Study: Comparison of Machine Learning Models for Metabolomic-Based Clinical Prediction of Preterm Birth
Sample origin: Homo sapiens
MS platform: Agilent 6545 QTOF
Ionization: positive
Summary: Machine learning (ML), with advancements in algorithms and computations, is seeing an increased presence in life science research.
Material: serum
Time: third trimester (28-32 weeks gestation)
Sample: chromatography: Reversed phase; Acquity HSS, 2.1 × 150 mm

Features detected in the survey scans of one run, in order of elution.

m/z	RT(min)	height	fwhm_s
132.004	1.23	7.0e2	3
126.054	1.24	1.7e3	21
313.079	1.24	1.4e3	2
324.128	1.24	1.0e3	3
156.063	1.25	1.9e3	8
219.083	1.25	1.8e3	8
196.042	1.25	1.1e3	6
140.031	1.25	7.5e2	5
299.028	1.26	1.6e3	5
119.036	1.26	1.0e3	6
303.030	1.26	8.2e2	4
391.074	1.26	6.4e2	6
315.001	1.26	6.4e2	5
205.067	1.26	2.1e3	5
176.091	1.26	2.0e3	3
230.063	1.26	2.0e3	4
318.078	1.26	1.9e3	3
194.619	1.26	1.9e3	4
284.169	1.26	1.4e3	2
203.138	1.26	1.1e3	4
267.057	1.26	1.1e3	3
190.143	1.26	1.0e3	3
299.195	1.26	1.0e3	3
175.117	1.26	9.7e2	2
248.112	1.26	9.3e2	4
216.122	1.26	9.3e2	4
170.080	1.26	9.2e2	5
170.117	1.26	8.3e2	4
325.157	1.26	6.4e2	2
186.112	1.27	3.8e3	3
218.101	1.27	3.4e3	4
199.083	1.27	2.9e3	7
146.081	1.27	2.9e3	3
148.096	1.27	2.9e3	4
158.117	1.27	2.8e3	4
153.040	1.27	2.6e3	3
104.052	1.27	2.5e3	3
388.228	1.27	2.4e3	3
287.650	1.27	2.4e3	4
260.159	1.27	2.3e3	3
154.085	1.27	2.2e3	6
110.071	1.27	2.2e3	5
152.031	1.27	2.1e3	4
156.076	1.27	2.0e3	4
172.096	1.27	1.8e3	4
96.044	1.27	1.5e3	4
172.133	1.27	1.4e3	4
216.096	1.27	1.4e3	3
187.108	1.27	1.4e3	3
193.097	1.27	1.4e3	3
114.055	1.27	1.4e3	4
100.075	1.27	1.3e3	5
143.032	1.27	1.3e3	8
229.118	1.27	1.3e3	3
242.109	1.27	1.3e3	3
102.055	1.27	1.2e3	4
386.200	1.27	1.1e3	2
234.097	1.27	1.1e3	3
254.124	1.27	1.1e3	2
116.106	1.27	1.1e3	3
296.123	1.27	1.0e3	3
574.291	1.27	9.5e2	3
162.076	1.27	9.5e2	3
222.132	1.27	9.2e2	4
302.120	1.27	9.1e2	3
126.065	1.27	9.0e2	3
84.044	1.27	8.8e2	4
219.016	1.27	8.6e2	4
357.164	1.27	8.3e2	2
228.122	1.27	8.1e2	3
441.207	1.27	8.1e2	3
259.128	1.27	8.0e2	3
288.201	1.27	7.9e2	3
171.112	1.27	7.8e2	4
103.054	1.27	7.3e2	3
250.127	1.27	7.1e2	3
337.061	1.27	6.6e2	3
157.097	1.27	6.6e2	4
247.129	1.27	6.5e2	3
359.044	1.27	6.3e2	3
203.104	1.27	6.1e2	3
381.135	1.27	6.1e2	3
91.054	1.27	5.1e3	3
188.127	1.27	4.9e3	4
95.049	1.27	4.6e3	3
190.107	1.27	4.0e3	4
166.085	1.27	3.6e3	4
138.090	1.27	3.3e3	4
260.112	1.27	3.0e3	3
311.195	1.27	2.9e3	4
215.175	1.27	2.9e3	4
318.118	1.27	2.8e3	2
204.063	1.27	2.5e3	4
138.052	1.27	2.3e3	8
128.070	1.27	2.2e3	4
186.148	1.27	2.2e3	4
241.154	1.27	2.0e3	5
139.050	1.27	2.0e3	3
232.117	1.27	1.9e3	4
198.112	1.27	1.9e3	4
